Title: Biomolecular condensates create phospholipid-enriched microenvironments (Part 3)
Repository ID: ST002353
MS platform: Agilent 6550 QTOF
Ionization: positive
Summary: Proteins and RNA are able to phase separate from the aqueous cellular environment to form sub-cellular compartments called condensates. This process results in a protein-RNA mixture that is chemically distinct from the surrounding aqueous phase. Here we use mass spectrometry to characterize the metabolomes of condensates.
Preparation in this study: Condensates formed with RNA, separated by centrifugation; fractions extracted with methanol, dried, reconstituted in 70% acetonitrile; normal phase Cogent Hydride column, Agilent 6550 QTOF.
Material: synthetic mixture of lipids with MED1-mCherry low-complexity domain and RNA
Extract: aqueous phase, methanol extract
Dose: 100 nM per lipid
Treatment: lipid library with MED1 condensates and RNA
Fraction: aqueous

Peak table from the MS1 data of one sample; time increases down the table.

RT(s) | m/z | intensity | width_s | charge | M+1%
1524 | 367.050 | 1.6e4 | 22 | - | -
1524 | 264.242 | 5.6e3 | 32 | - | -
1524 | 243.171 | 4.5e3 | 12 | - | -
1524 | 241.143 | 4.1e3 | 12 | - | -
1524 | 270.174 | 4.1e3 | 10 | - | -
1524 | 659.142 | 3.9e3 | 16 | - | -
1524 | 97.064 | 3.7e3 | 23 | - | -
1524 | 274.220 | 3.3e3 | 5 | - | -
1524 | 305.247 | 3.2e3 | 8 | - | -
1524 | 180.108 | 2.8e3 | 7 | - | -
1524 | 288.182 | 2.8e3 | 13 | - | -
1524 | 681.123 | 2.7e3 | 9 | - | -
1525 | 225.053 | 8.0e3 | 12 | - | -
1525 | 214.090 | 7.1e3 | 7 | - | -
1525 | 349.306 | 6.7e3 | 29 | - | -
1525 | 187.071 | 6.5e3 | 23 | - | -
1525 | 355.223 | 5.2e3 | 17 | - | -
1525 | 645.126 | 4.7e3 | 18 | - | -
1525 | 125.103 | 3.5e3 | 11 | - | -
1525 | 305.271 | 2.7e3 | 8 | - | -
1525 | 344.014 | 2.3e3 | 8 | - | -
1526 | 173.090 | 6.7e3 | 22 | - | -
1526 | 368.260 | 4.2e3 | 17 | - | -
1526 | 697.098 | 3.6e3 | 12 | - | -
1526 | 189.089 | 3.1e3 | 14 | - | -
1526 | 371.124 | 2.8e3 | 15 | - | -
1526 | 301.251 | 2.4e3 | 6 | - | -
1527 | 363.320 | 6.3e3 | 25 | - | -
1527 | 381.066 | 2.8e3 | 12 | - | -
1527 | 254.176 | 2.4e3 | 10 | - | -
1528 | 353.035 | 1.9e4 | 25 | 1 | 16
1528 | 405.006 | 4.9e3 | 15 | - | -
1528 | 260.153 | 3.6e3 | 7 | - | -
1528 | 244.192 | 3.3e3 | 14 | - | -
1528 | 373.177 | 3.3e3 | 20 | - | -
1528 | 245.150 | 2.6e3 | 13 | - | -
1528 | 233.116 | 2.6e3 | 19 | - | -
1529 | 255.192 | 5.8e3 | 9 | - | -
1529 | 313.245 | 5.1e3 | 26 | - | -
1529 | 340.218 | 4.8e3 | 9 | - | -
1529 | 169.121 | 3.8e3 | 22 | - | -
1529 | 683.083 | 3.7e3 | 11 | - | -
1529 | 115.082 | 3.6e3 | 13 | - | -
1529 | 167.142 | 3.5e3 | 20 | - | -
1529 | 185.117 | 3.4e3 | 13 | - | -
1529 | 192.109 | 3.3e3 | 19 | - | -
1529 | 258.242 | 3.2e3 | 19 | - | -
1529 | 368.053 | 2.9e3 | 14 | - | -
1529 | 165.126 | 2.8e3 | 11 | - | -
1529 | 169.158 | 2.6e3 | 7 | - | -
1529 | 354.308 | 2.5e3 | 19 | - | -
1529 | 348.070 | 2.5e3 | 9 | - | -
1530 | 390.991 | 6.2e3 | 17 | - | -
1530 | 365.242 | 4.8e3 | 14 | - | -
1530 | 425.299 | 4.8e3 | 28 | - | -
1530 | 385.131 | 4.5e3 | 23 | - | -
1530 | 410.997 | 4.1e3 | 20 | - | -
1530 | 217.120 | 4.0e3 | 4 | - | -
1530 | 299.259 | 3.1e3 | 17 | - | -
1530 | 721.038 | 2.6e3 | 7 | - | -
1530 | 277.083 | 2.6e3 | 5 | - | -
1530 | 735.053 | 2.6e3 | 6 | - | -
1530 | 139.074 | 2.5e3 | 13 | - | -
1530 | 153.055 | 2.5e3 | 12 | - | -
1530 | 412.287 | 2.2e3 | 10 | - | -
1531 | 143.115 | 9.3e3 | 21 | - | -
1531 | 119.087 | 7.2e3 | 34 | - | -
1531 | 193.121 | 6.6e3 | 34 | - | -
1531 | 301.212 | 4.8e3 | 26 | - | -
1531 | 157.085 | 4.2e3 | 22 | - | -
1531 | 329.241 | 3.3e3 | 6 | - | -
1531 | 243.195 | 3.0e3 | 9 | - | -
1531 | 339.297 | 2.6e3 | 9 | - | -
1532 | 60.061 | 2.8e4 | 320 | - | -
1532 | 381.237 | 2.0e4 | 62 | 1 | 24
1532 | 215.126 | 1.6e4 | 72 | - | -
1532 | 367.256 | 1.4e4 | 61 | - | -
1532 | 270.202 | 9.0e3 | 4 | - | -
1532 | 201.086 | 8.3e3 | 16 | - | -
1532 | 240.166 | 6.0e3 | 11 | - | -
1532 | 271.203 | 6.0e3 | 7 | - | -
1532 | 327.261 | 6.0e3 | 25 | - | -
1532 | 274.200 | 5.2e3 | 25 | - | -
1532 | 397.268 | 4.7e3 | 26 | - | -
1532 | 713.071 | 4.5e3 | 10 | - | -
1532 | 347.296 | 4.3e3 | 18 | - | -
1532 | 341.276 | 3.7e3 | 21 | - | -
1532 | 451.316 | 3.4e3 | 21 | - | -
1532 | 413.087 | 3.1e3 | 5 | - | -
1532 | 247.093 | 2.8e3 | 6 | - | -
1533 | 461.357 | 2.0e4 | 79 | 1 | 30
1533 | 337.212 | 1.6e4 | 28 | - | -
1533 | 129.101 | 8.5e3 | 18 | - | -
1533 | 123.079 | 5.7e3 | 26 | - | -
1533 | 401.209 | 5.0e3 | 27 | - | -
1533 | 212.173 | 4.9e3 | 19 | - | -
1533 | 321.276 | 4.1e3 | 6 | - | -
1533 | 327.296 | 3.0e3 | 21 | - | -
1533 | 314.273 | 2.6e3 | 7 | - | -
1534 | 111.091 | 5.0e4 | 9 | - | -
1534 | 343.222 | 4.3e4 | 22 | 1 | 24
1534 | 184.144 | 3.1e4 | 11 | - | -
1534 | 198.159 | 2.7e4 | 13 | - | -
1534 | 149.128 | 1.8e4 | 12 | - | -
1534 | 207.130 | 9.0e3 | 8 | - | -
1534 | 255.180 | 7.3e3 | 5 | - | -
1534 | 347.125 | 5.6e3 | 7 | - | -
1534 | 233.189 | 5.5e3 | 23 | - | -
1534 | 361.141 | 5.4e3 | 12 | - | -
1534 | 40.960 | 5.3e3 | 5 | - | -
1534 | 130.095 | 5.0e3 | 18 | - | -
1534 | 88.075 | 4.5e3 | 15 | - | -
1535 | 383.025 | 5.1e4 | 6 | 1 | 14
1535 | 263.104 | 5.0e4 | 13 | 1 | 16
1535 | 323.127 | 3.6e4 | 48 | 1 | 20
1535 | 347.164 | 2.7e4 | 5 | 1 | 21
1535 | 234.917 | 2.5e4 | 4 | - | -
1535 | 317.126 | 2.1e4 | 16 | - | -
1535 | 406.965 | 2.1e4 | 6 | - | -
1535 | 225.051 | 1.8e4 | 14 | - | -
1535 | 420.981 | 1.8e4 | 4 | - | -
1535 | 208.085 | 1.8e4 | 4 | - | -
1535 | 206.140 | 1.7e4 | 6 | - | -
1535 | 289.192 | 1.6e4 | 11 | - | -
1535 | 138.938 | 1.4e4 | 4 | - | -
1535 | 138.126 | 1.3e4 | 5 | - | -
1535 | 208.960 | 1.1e4 | 5 | - | -
1535 | 121.050 | 1.1e4 | 43 | - | -
1535 | 395.336 | 1.1e4 | 5 | - | -
1535 | 383.964 | 1.1e4 | 13 | - | -
1535 | 387.097 | 9.9e3 | 5 | - | -
1535 | 444.921 | 9.0e3 | 4 | - | -
1535 | 253.084 | 8.3e3 | 12 | - | -
1535 | 263.007 | 7.8e3 | 4 | - | -
1535 | 119.117 | 7.3e3 | 6 | - | -
1535 | 481.398 | 6.8e3 | 4 | - | -
1535 | 273.048 | 5.6e3 | 9 | - | -
1535 | 397.041 | 4.8e3 | 7 | - | -
1535 | 408.964 | 4.8e3 | 7 | - | -
1535 | 441.262 | 3.9e3 | 12 | - | -
1535 | 774.970 | 3.4e3 | 4 | - | -
1536 | 350.267 | 1.9e4 | 4 | - | -
1536 | 366.261 | 1.8e4 | 6 | - | -
1536 | 298.235 | 1.6e4 | 6 | - | -
1536 | 147.112 | 7.7e3 | 13 | - | -
1536 | 60.077 | 7.1e3 | 9 | - | -
1536 | 411.285 | 7.1e3 | 33 | - | -
1537 | 324.215 | 2.4e4 | 11 | - | -
1537 | 379.178 | 2.3e4 | 6 | - | -
1537 | 358.252 | 1.3e4 | 15 | - | -
1537 | 675.114 | 1.1e4 | 7 | - | -
1537 | 296.292 | 9.4e3 | 4 | - | -
1537 | 314.228 | 8.8e3 | 5 | - | -
1537 | 260.182 | 7.9e3 | 11 | - | -
1537 | 378.262 | 7.3e3 | 4 | - | -
1537 | 299.230 | 5.9e3 | 22 | - | -
1537 | 699.057 | 5.2e3 | 11 | - | -
1537 | 355.294 | 4.3e3 | 18 | - | -
1538 | 263.101 | 4.4e4 | 13 | 1 | 16
1538 | 158.169 | 2.3e4 | 8 | - | -
1538 | 661.100 | 1.2e4 | 12 | - | -
1538 | 354.229 | 1.2e4 | 7 | - | -
1538 | 319.219 | 9.7e3 | 5 | - | -
1538 | 298.200 | 8.1e3 | 12 | - | -
1538 | 242.213 | 5.6e3 | 4 | - | -
1538 | 379.152 | 5.4e3 | 13 | - | -
1539 | 273.180 | 9.1e3 | 10 | - | -
1539 | 347.013 | 9.0e3 | 17 | - | -
1539 | 292.273 | 8.2e3 | 12 | - | -
1539 | 268.159 | 8.2e3 | 9 | - | -
1539 | 258.200 | 6.4e3 | 7 | - | -
1539 | 923.013 | 5.4e3 | 37 | - | -
1540 | 273.215 | 1.7e4 | 39 | - | -
1540 | 229.084 | 1.5e4 | 13 | - | -
1540 | 645.125 | 1.4e4 | 48 | - | -
1540 | 233.150 | 1.0e4 | 12 | - | -
1540 | 297.221 | 9.9e3 | 15 | - | -
1540 | 170.087 | 9.3e3 | 7 | - | -
1540 | 166.089 | 8.5e3 | 19 | - | -
1540 | 57.067 | 7.6e3 | 14 | - | -
1540 | 123.112 | 6.6e3 | 10 | - | -
1540 | 256.123 | 5.9e3 | 8 | - | -
1540 | 421.331 | 5.5e3 | 5 | - | -
1541 | 659.140 | 1.0e4 | 18 | - | -
1541 | 233.114 | 6.4e3 | 4 | - | -
1541 | 349.017 | 5.9e3 | 33 | - | -
1542 | 296.213 | 4.0e4 | 38 | - | -
1542 | 331.094 | 3.4e4 | 36 | - | -
1542 | 223.119 | 1.6e4 | 28 | - | -
1542 | 249.144 | 9.7e3 | 8 | - | -
1542 | 159.099 | 7.4e3 | 12 | - | -
1542 | 316.168 | 7.2e3 | 17 | - | -
1542 | 85.061 | 6.9e3 | 10 | - | -
1542 | 229.149 | 5.9e3 | 9 | - | -
1543 | 299.157 | 3.1e4 | 38 | - | -
1543 | 227.156 | 2.7e4 | 8 | - | -
1543 | 258.171 | 1.7e4 | 38 | - | -
1543 | 181.154 | 1.2e4 | 38 | - | -
1544 | 316.081 | 2.4e4 | 8 | - | -
1544 | 269.207 | 1.0e4 | 11 | - | -
